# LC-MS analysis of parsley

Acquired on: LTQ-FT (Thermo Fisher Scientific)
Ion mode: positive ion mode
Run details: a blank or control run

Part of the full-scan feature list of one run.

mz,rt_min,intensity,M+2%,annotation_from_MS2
552.9005,90.06,2.1e4,-,
552.8908,90.24,1.8e4,-,
614.3233,90.27,2.2e4,-,
691.1166,90.38,2.2e4,-,
282.2791,90.41,2.3e4,-,
552.8896,90.62,1.9e4,-,
691.1069,90.62,1.8e4,-,
614.3306,90.80,2.2e4,-,
614.3391,90.87,1.8e4,-,
552.8836,90.90,2.3e4,-,
614.3039,90.94,1.9e4,-,
691.1042,91.01,2.2e4,-,
614.3258,91.04,2.4e4,-,
552.8973,91.04,2.2e4,-,
282.2791,91.07,5.4e4,-,C18H36NO+
552.8844,91.11,2.1e4,-,
691.0925,91.18,2.2e4,-,
680.4803,91.22,7.3e4,-,
327.2713,91.25,5.7e4,-,
614.3438,91.32,2.0e4,-,
552.9064,91.32,1.8e4,-,
552.8977,91.42,1.8e4,-,
614.3286,91.46,2.0e4,-,
614.3158,91.60,2.2e4,-,
709.5152,91.64,1.9e4,-,
614.2982,91.74,2.3e4,-,
552.8697,91.81,2.0e4,-,
695.4996,91.84,2.9e4,-,
614.3062,91.84,2.6e4,-,
552.8772,91.84,2.4e4,-,
691.0893,91.84,2.1e4,-,
282.2791,91.88,5.6e4,-,
552.8986,91.98,1.9e4,-,
691.1273,91.98,1.9e4,-,
614.3294,92.02,2.2e4,-,
552.9280,92.09,1.8e4,-,
552.9087,92.12,2.1e4,-,
614.3417,92.12,2.0e4,-,
614.3496,92.19,2.5e4,-,
552.9184,92.19,2.2e4,-,
691.1407,92.19,2.1e4,-,
527.2041,92.37,2.2e4,-,
505.2221,92.40,7.1e4,6,
536.2643,92.40,5.1e4,-,
552.8815,92.40,2.0e4,-,
522.2486,92.44,6.3e4,6,
550.2800,92.44,1.9e4,-,
614.3168,92.47,2.5e4,-,
552.8858,92.47,2.3e4,-,
691.1022,92.47,2.0e4,-,
663.4536,92.61,1.3e5,13,
552.9036,92.64,1.9e4,-,
681.4837,92.68,3.5e4,-,
552.8742,92.68,2.5e4,-,
502.6135,92.68,1.9e4,-,
614.3040,92.71,2.9e4,-,
691.0884,92.71,2.4e4,-,
614.3309,92.89,2.7e4,-,
552.8975,92.92,2.2e4,-,
614.3436,92.99,2.3e4,-,
614.3111,93.06,2.5e4,-,
691.1052,93.06,2.1e4,-,
691.0901,93.10,2.3e4,-,
552.8813,93.10,2.2e4,-,
552.8900,93.10,2.1e4,-,
614.3410,93.24,2.5e4,-,
614.3331,93.28,2.6e4,-,
691.1226,93.31,2.3e4,-,
552.9059,93.35,2.3e4,-,
708.5118,93.49,4.0e4,-,
614.3222,93.49,2.6e4,-,
552.8813,93.49,1.8e4,-,
552.8917,93.59,2.4e4,-,
691.1135,93.59,2.1e4,-,
685.4358,93.73,2.4e4,-,
614.3338,93.73,2.3e4,-,
614.2860,93.80,2.0e4,-,
614.2959,93.84,2.4e4,-,
552.8704,93.84,2.1e4,-,
694.4961,93.91,6.1e4,-,
614.3172,94.01,2.6e4,-,
552.8886,94.01,2.3e4,-,
691.1013,94.01,2.2e4,-,
691.0898,94.05,2.2e4,-,
552.8781,94.09,2.4e4,-,
614.3067,94.16,2.6e4,-,
614.3277,94.47,2.8e4,-,
552.8961,94.47,2.2e4,-,
691.1161,94.47,2.1e4,-,
614.3481,94.54,2.5e4,-,
552.9142,94.54,2.2e4,-,
552.8726,94.77,2.6e4,-,
691.0893,94.77,2.2e4,-,
614.3161,94.94,2.5e4,-,
552.8858,94.94,2.1e4,-,
691.1032,94.94,1.9e4,-,
614.2792,95.08,1.8e4,-,
614.2889,95.12,2.8e4,-,
552.8566,95.12,2.4e4,-,
552.8626,95.33,2.0e4,-,
691.0681,95.33,1.9e4,-,
328.2747,95.44,1.8e4,-,
763.5177,95.54,2.5e4,-,
691.0946,95.54,2.4e4,-,
328.2746,95.68,1.7e4,-,
552.8927,95.79,2.2e4,-,
614.3181,95.79,2.0e4,-,
614.2803,95.90,2.3e4,-,
552.8534,95.90,2.2e4,-,
552.8769,95.97,2.5e4,-,
691.0894,95.97,2.3e4,-,
614.2967,96.00,2.9e4,-,
552.8626,96.00,2.7e4,-,
691.0812,96.00,2.5e4,-,
614.3060,96.04,2.8e4,-,
614.2830,96.18,1.9e4,-,
614.3251,96.22,2.8e4,-,
640.5601,96.22,1.7e4,-,
502.6205,96.36,1.8e4,-,
614.3126,96.43,2.8e4,-,
552.8824,96.43,2.6e4,-,
691.1035,96.43,2.3e4,-,
614.3222,96.50,1.9e4,-,
328.2746,96.53,2.0e4,-,
614.2714,96.61,2.4e4,-,
691.0518,96.61,2.0e4,-,
552.8636,96.68,2.8e4,-,
328.2746,96.68,1.8e4,-,
614.2926,96.71,2.9e4,-,
691.0783,96.71,2.3e4,-,
982.7929,96.78,2.0e4,-,
614.2710,96.82,2.0e4,-,
552.9002,96.99,2.0e4,-,
614.2931,97.03,3.0e4,-,
691.0743,97.03,2.3e4,-,
614.3214,97.06,2.5e4,-,
552.8852,97.10,3.0e4,-,
691.1057,97.10,2.7e4,-,
502.6237,97.10,1.9e4,-,
614.3012,97.17,3.1e4,-,
327.2713,97.24,9.4e4,3,
614.2768,97.24,2.7e4,-,
653.5357,97.28,2.7e4,-,
691.0869,97.28,2.6e4,-,
614.3134,97.35,2.3e4,-,
691.1002,97.35,1.8e4,-,
552.8980,97.38,2.6e4,-,
502.6345,97.38,1.9e4,-,
502.6129,97.45,1.8e4,-,
614.3225,97.59,2.7e4,-,
552.8890,97.59,2.6e4,-,
614.3333,97.63,2.3e4,-,
640.5602,97.66,2.0e4,-,
614.3178,97.70,2.7e4,-,
691.1081,97.73,2.3e4,-,
600.4684,97.73,1.8e4,-,
691.0829,97.80,2.2e4,-,
328.2747,97.80,2.1e4,-,
552.8792,97.91,2.5e4,-,
691.0960,97.94,2.3e4,-,
640.5606,97.98,2.3e4,-,
552.8720,98.01,2.8e4,-,
614.2773,98.12,3.0e4,-,
691.0584,98.12,2.5e4,-,
691.0882,98.29,2.7e4,-,
614.3026,98.33,3.2e4,-,
552.8742,98.33,3.1e4,-,
502.6143,98.33,1.9e4,-,
249.1120,98.39,1.9e4,-,
502.6027,98.39,1.8e4,-,
489.2269,98.43,4.9e5,4,
994.4748,98.43,5.2e4,27,
369.1696,98.43,4.1e4,-,
520.2694,98.46,1.7e5,5,
506.2538,98.46,1.6e5,5,
511.2093,98.46,6.5e4,-,
614.2888,98.46,3.3e4,-,
559.2806,98.46,3.0e4,-,
573.2959,98.46,2.6e4,-,
527.1834,98.46,2.5e4,-,
691.0718,98.46,2.5e4,-,
489.2173,98.46,1.8e4,-,
534.2852,98.50,5.1e4,-,
552.8527,98.50,2.2e4,-,
552.8820,98.59,2.2e4,-,
282.2790,98.63,5.2e4,-,
552.8617,98.70,2.7e4,-,
552.8724,98.80,2.3e4,-,
614.3249,98.84,2.7e4,-,
552.8961,98.84,2.5e4,-,
552.8883,98.98,2.8e4,-,
691.0762,99.04,2.0e4,-,
614.3068,99.11,3.3e4,-,
640.5608,99.11,2.1e4,-,
502.6185,99.15,2.0e4,-,
552.8802,99.18,2.9e4,-,
552.8719,99.33,3.4e4,-,
691.0890,99.33,3.1e4,-,
502.6122,99.33,2.2e4,-,
691.1006,99.43,2.2e4,-,
